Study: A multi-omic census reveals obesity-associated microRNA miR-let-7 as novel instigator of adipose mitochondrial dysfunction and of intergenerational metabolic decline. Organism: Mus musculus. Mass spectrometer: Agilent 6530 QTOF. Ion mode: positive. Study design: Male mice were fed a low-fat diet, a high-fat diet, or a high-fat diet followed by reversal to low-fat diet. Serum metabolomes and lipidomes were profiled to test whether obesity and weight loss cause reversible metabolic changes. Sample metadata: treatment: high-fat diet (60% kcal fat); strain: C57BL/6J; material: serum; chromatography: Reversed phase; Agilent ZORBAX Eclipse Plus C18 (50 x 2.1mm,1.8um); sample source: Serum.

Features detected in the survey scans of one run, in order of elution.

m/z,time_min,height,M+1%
145.113,6.91,9.6e2,-
321.222,6.91,8.0e2,-
274.272,6.91,7.6e2,-
809.440,6.91,7.3e2,-
147.076,6.91,8.0e2,-
327.080,6.92,3.0e3,-
443.305,6.92,1.4e3,-
124.087,6.92,1.2e3,-
238.182,6.92,8.2e2,-
315.190,6.93,9.0e2,-
393.247,6.93,1.7e3,-
342.374,6.94,1.1e3,-
457.273,6.95,2.9e3,-
121.138,6.95,1.7e3,-
121.141,6.96,1.6e3,-
455.301,6.96,1.2e3,-
458.270,6.96,8.9e2,-
121.174,6.96,8.1e2,-
106.087,6.96,7.1e2,-
135.004,6.96,6.7e2,-
518.323,6.96,3.4e3,39
454.293,6.96,1.4e3,-
520.332,6.96,1.2e3,-
105.111,6.96,1.1e3,-
104.189,6.96,7.7e2,-
327.383,6.97,2.7e3,-
434.334,6.97,1.2e3,-
422.324,6.97,9.3e2,-
395.249,6.97,7.2e2,-
586.315,6.98,9.4e2,-
452.520,6.98,2.7e3,34
114.067,6.98,1.4e3,-
997.689,6.98,1.1e3,-
276.226,6.98,7.3e2,-
367.244,6.99,9.8e2,-
555.320,7.00,2.8e3,-
493.148,7.00,2.3e3,34
366.241,7.00,2.1e3,-
387.219,7.00,1.8e3,35
59.061,7.00,1.8e3,-
326.238,7.00,8.3e2,-
416.302,7.00,7.7e2,-
325.226,7.00,3.0e3,-
417.297,7.01,1.1e3,-
519.321,7.01,9.4e2,-
257.306,7.01,7.4e2,-
145.114,7.01,8.4e2,-
568.340,7.01,7.8e2,-
1020.771,7.01,7.4e2,-
276.168,7.02,8.1e2,-
546.358,7.02,2.2e3,30
221.155,7.02,1.5e3,-
414.431,7.02,1.1e3,-
238.180,7.03,1.1e3,-
862.527,7.04,1.3e3,49
447.345,7.04,1.2e3,-
395.252,7.04,7.7e2,-
980.597,7.05,8.0e2,57
294.181,7.05,6.9e2,-
100.157,7.06,1.4e3,-
147.983,7.06,1.3e3,-
100.184,7.06,8.0e2,-
458.278,7.06,1.1e3,-
293.175,7.07,2.8e3,-
257.303,7.07,7.6e2,-
417.302,7.07,1.3e3,36
455.308,7.07,8.9e2,-
121.174,7.07,8.0e2,-
440.353,7.08,7.1e2,-
121.170,7.09,8.8e2,-
271.152,7.09,6.9e2,-
291.256,7.09,1.5e3,-
122.093,7.09,1.3e3,-
217.105,7.09,1.2e3,-
396.333,7.09,1.0e3,-
313.235,7.10,3.5e3,-
357.263,7.10,3.0e3,25
352.315,7.10,2.5e3,-
291.253,7.10,1.3e3,-
147.074,7.10,8.3e2,-
401.287,7.10,8.1e2,-
330.266,7.11,1.8e3,-
121.140,7.11,1.5e3,-
392.171,7.11,1.3e3,-
145.110,7.11,8.6e2,-
455.301,7.11,8.3e2,-
184.986,7.12,1.7e3,-
319.227,7.12,7.6e2,-
534.298,7.13,1.8e3,-
195.122,7.13,8.1e2,-
654.299,7.14,1.2e3,-
459.273,7.14,7.7e2,-
366.140,7.14,6.9e2,-
587.313,7.14,9.5e2,-
576.285,7.14,8.1e2,-
261.131,7.15,8.6e2,-
899.450,7.15,8.3e2,-
365.136,7.15,1.6e3,-
831.422,7.15,1.0e3,-
281.245,7.15,9.2e2,-
535.297,7.15,8.3e2,-
722.282,7.15,8.1e2,-
1013.671,7.15,8.0e2,-
586.312,7.16,3.1e3,-
342.375,7.16,1.3e3,-
90.507,7.16,1.2e3,-
258.244,7.16,1.0e3,-
498.348,7.17,2.3e3,-
304.298,7.17,7.5e2,-
330.264,7.17,2.4e3,-
182.191,7.17,9.9e2,-
899.438,7.17,9.7e2,71
143.958,7.17,7.4e2,-
480.236,7.18,1.4e3,-
406.206,7.18,1.3e3,-
308.281,7.18,1.2e3,-
195.126,7.18,8.4e2,-
522.351,7.19,1.1e3,-
920.566,7.20,1.1e3,59
831.410,7.20,1.1e3,67
399.252,7.20,1.8e3,-
421.230,7.20,1.3e3,-
522.359,7.20,1.0e3,-
158.965,7.21,9.2e2,-
455.303,7.21,9.0e2,-
257.303,7.21,7.9e2,-
281.243,7.21,7.0e2,-
664.460,7.21,6.9e2,-
319.227,7.21,8.4e2,-
405.295,7.21,7.4e2,-
434.335,7.22,1.7e3,-
342.372,7.22,1.5e3,-
528.406,7.22,8.1e2,-
274.274,7.22,7.2e2,-
294.178,7.22,6.9e2,-
458.278,7.22,1.2e3,-
124.085,7.22,9.3e2,-
532.383,7.22,8.6e2,-
158.154,7.22,8.2e2,-
447.345,7.23,1.3e3,-
901.424,7.23,1.3e3,66
896.470,7.23,7.5e2,65
484.385,7.24,1.6e3,-
444.332,7.24,1.3e3,-
258.243,7.24,1.1e3,-
391.281,7.25,9.5e2,-
405.284,7.25,7.9e2,-
401.289,7.25,1.9e3,28
129.018,7.25,8.3e2,-
440.358,7.26,2.6e3,-
396.333,7.26,2.2e3,28
406.281,7.26,2.1e3,-
434.330,7.26,1.7e3,-
259.160,7.26,1.8e3,-
308.283,7.26,1.3e3,-
261.134,7.26,1.1e3,-
313.235,7.27,1.9e3,-
519.321,7.27,1.7e3,-
291.253,7.27,1.3e3,-
357.260,7.27,2.2e3,-
114.069,7.28,1.2e3,-
243.135,7.28,8.2e2,-
430.914,7.28,7.5e2,-
195.121,7.28,6.8e2,-
184.986,7.28,2.7e3,-
227.127,7.28,2.3e3,-
114.066,7.28,1.2e3,-
217.105,7.28,1.2e3,-
143.959,7.28,1.0e3,-
178.123,7.28,8.2e2,-
501.169,7.28,8.0e2,-
122.093,7.29,1.5e3,-
147.077,7.29,1.3e3,-
150.028,7.29,1.0e3,-
186.981,7.29,1.0e3,-
173.079,7.29,9.7e2,-
147.114,7.29,8.6e2,-
371.278,7.29,7.9e2,-
90.936,7.29,7.6e2,-
100.156,7.30,1.6e3,-
301.143,7.30,1.4e3,-
100.183,7.30,8.9e2,-
205.087,7.31,3.8e3,-
410.346,7.31,1.5e3,35
124.086,7.31,1.2e3,-
415.298,7.31,1.0e3,-
103.131,7.31,8.4e2,-
417.301,7.32,1.8e3,-
158.967,7.32,7.8e2,-
406.204,7.33,1.6e3,-
458.274,7.33,1.2e3,-
121.171,7.33,8.2e2,-
366.322,7.34,1.3e3,-
327.245,7.34,9.5e2,-
384.213,7.34,7.6e2,-
810.554,7.34,8.1e2,-
64.081,7.35,8.9e2,-
276.166,7.35,8.5e2,-
434.334,7.36,1.9e3,25
899.443,7.36,9.5e2,-
663.457,7.37,9.5e2,-
896.462,7.38,1.0e3,88
293.175,7.38,3.5e3,21
901.421,7.38,2.5e3,59
121.140,7.38,1.4e3,-
917.392,7.38,1.1e3,84
422.325,7.39,1.5e3,-
158.964,7.39,1.1e3,-
406.206,7.39,1.3e3,-
261.133,7.39,1.0e3,-
861.608,7.39,8.2e2,-
297.242,7.39,7.5e2,-
663.450,7.40,7.5e2,-
340.358,7.41,1.7e3,-
383.207,7.41,1.1e3,-
150.025,7.41,1.1e3,-
147.986,7.41,9.7e2,-
384.270,7.41,7.4e2,-
406.200,7.42,1.1e3,-
369.125,7.42,2.3e3,-
341.285,7.42,9.8e2,-
294.180,7.42,8.0e2,-
103.130,7.42,7.0e2,-
418.303,7.42,7.0e2,-
105.110,7.43,1.4e3,-
352.338,7.43,1.1e3,-
898.607,7.43,1.0e3,-
379.265,7.43,8.6e2,-
545.348,7.43,8.1e2,-
107.967,7.43,7.9e2,-
997.697,7.43,7.1e2,-
544.338,7.44,1.9e3,-
943.991,7.44,1.8e3,-
518.325,7.44,1.5e3,-
114.067,7.44,9.9e2,-
727.450,7.44,7.9e2,-
522.356,7.45,3.7e3,39
417.296,7.45,1.4e3,-
135.002,7.45,7.5e2,-
128.151,7.45,6.9e2,-
854.583,7.46,3.8e3,48
100.156,7.46,1.3e3,-
406.203,7.46,1.2e3,-
405.299,7.46,8.4e2,-
859.602,7.46,3.6e3,-
447.349,7.46,1.3e3,-
257.304,7.46,8.2e2,-
147.984,7.47,8.1e2,-
229.273,7.47,8.0e2,-
545.338,7.47,7.3e2,-
443.305,7.47,1.6e3,-
831.486,7.47,1.5e3,-
458.285,7.47,1.2e3,-
182.191,7.47,1.1e3,-
501.161,7.47,7.8e2,-
815.513,7.48,2.8e3,38
229.271,7.48,6.8e2,-
634.455,7.48,1.0e3,-
590.427,7.48,8.8e2,-
901.441,7.48,8.3e2,-
787.463,7.49,1.8e3,42
816.511,7.49,1.1e3,-
771.484,7.49,3.5e3,54
478.291,7.49,1.1e3,-
124.086,7.49,8.9e2,-
150.027,7.49,7.1e2,-
329.192,7.49,6.9e2,-
391.284,7.50,9.1e2,-
941.701,7.50,7.0e2,-
483.244,7.50,8.5e2,-
743.433,7.51,1.5e3,39
276.164,7.51,1.2e3,-
261.131,7.51,8.8e2,-
727.459,7.52,3.3e3,48
496.339,7.52,1.5e3,-
182.189,7.52,1.3e3,-
273.171,7.52,6.8e2,-
443.301,7.52,1.9e3,-
485.194,7.52,1.2e3,-
480.233,7.53,1.4e3,-
406.206,7.53,1.4e3,-
434.201,7.53,8.0e2,-
509.280,7.53,7.5e2,-
699.404,7.53,1.4e3,53
477.284,7.53,6.8e2,-
683.434,7.54,2.6e3,42
458.275,7.54,1.4e3,-
217.104,7.54,1.2e3,-
472.321,7.54,9.8e2,-
639.408,7.54,2.1e3,39
329.168,7.54,1.3e3,-
655.383,7.54,1.0e3,-
114.067,7.54,9.4e2,-
441.192,7.55,2.7e3,-
895.484,7.55,1.4e3,42
342.368,7.55,1.3e3,-
899.438,7.56,3.3e3,57
447.349,7.56,1.4e3,-
426.310,7.56,8.9e2,-
1036.645,7.56,7.3e2,-
417.299,7.57,1.5e3,-
916.417,7.57,1.2e3,-
428.304,7.57,1.1e3,-
611.349,7.57,8.2e2,-
595.380,7.57,2.3e3,32
547.404,7.57,1.5e3,-
121.138,7.57,1.3e3,-
294.181,7.57,9.3e2,-
424.366,7.57,7.4e2,-
429.306,7.57,6.9e2,-
178.120,7.58,7.5e2,-
551.357,7.58,1.4e3,55
257.304,7.58,9.2e2,-
546.400,7.59,3.8e3,-
544.346,7.59,8.0e2,-
463.299,7.59,3.4e3,-
458.340,7.59,3.3e3,42
375.251,7.59,2.9e3,31
370.295,7.59,2.5e3,-
507.329,7.59,2.4e3,41
767.538,7.59,8.9e2,-
479.276,7.59,8.4e2,-
502.369,7.60,3.7e3,33
463.307,7.60,2.9e3,-
375.246,7.60,2.6e3,-
158.963,7.60,1.2e3,-
435.249,7.60,1.0e3,47
414.320,7.60,3.3e3,33
391.282,7.60,9.2e2,-
455.307,7.60,8.7e2,-
434.329,7.61,1.7e3,-
464.303,7.61,1.2e3,-
424.360,7.61,7.6e2,-
360.338,7.61,7.1e2,-
679.475,7.62,9.8e2,-
323.121,7.62,9.3e2,-
399.213,7.62,7.7e2,-
480.237,7.63,1.1e3,-
323.127,7.63,8.0e2,-
448.348,7.63,7.4e2,-
256.300,7.63,3.6e3,-
147.983,7.63,8.2e2,-
380.333,7.63,7.9e2,-
228.268,7.64,3.7e3,-
844.517,7.64,1.1e3,59
229.267,7.64,7.5e2,-
273.166,7.64,6.9e2,-
457.274,7.64,4.0e3,-
145.079,7.64,1.3e3,-
217.106,7.64,1.2e3,-
407.210,7.64,6.8e2,-
501.165,7.65,8.2e2,-
167.033,7.65,8.2e2,-
860.607,7.65,2.2e3,-
417.297,7.65,1.4e3,-
800.497,7.65,1.1e3,-
399.217,7.65,9.2e2,-
441.521,7.65,8.7e2,-
800.486,7.66,1.0e3,51
385.293,7.66,9.4e2,-
339.270,7.66,9.1e2,-
422.323,7.66,1.6e3,-
434.336,7.66,1.5e3,-
261.134,7.66,1.0e3,-
145.110,7.66,7.5e2,-
100.156,7.67,1.2e3,-
276.168,7.68,1.0e3,-
756.464,7.68,9.5e2,66
352.338,7.68,8.2e2,-
294.182,7.68,9.3e2,-
341.274,7.68,6.8e2,-
901.440,7.69,1.3e3,43
861.618,7.69,8.8e2,-
703.512,7.69,7.0e2,-
195.123,7.69,7.0e2,-
368.422,7.69,6.8e2,-
399.214,7.69,1.2e3,43
712.431,7.70,6.9e2,-
229.271,7.70,8.2e2,-
261.130,7.70,8.1e2,-
362.928,7.71,8.1e2,-
430.914,7.71,9.8e2,-
65.019,7.71,8.5e2,-
422.328,7.72,1.6e3,-
217.107,7.73,1.2e3,-
184.986,7.73,1.2e3,-
293.175,7.73,3.8e3,-
915.415,7.73,3.1e3,64
340.358,7.73,1.8e3,35
182.189,7.74,1.1e3,-
685.429,7.74,6.9e2,-
458.276,7.74,1.5e3,-
158.154,7.74,7.1e2,-
273.169,7.74,6.9e2,-
406.203,7.75,1.7e3,-
459.270,7.75,8.7e2,-
485.193,7.76,1.0e3,-
997.689,7.76,6.8e2,74
422.324,7.76,1.9e3,-
923.002,7.76,1.1e3,-
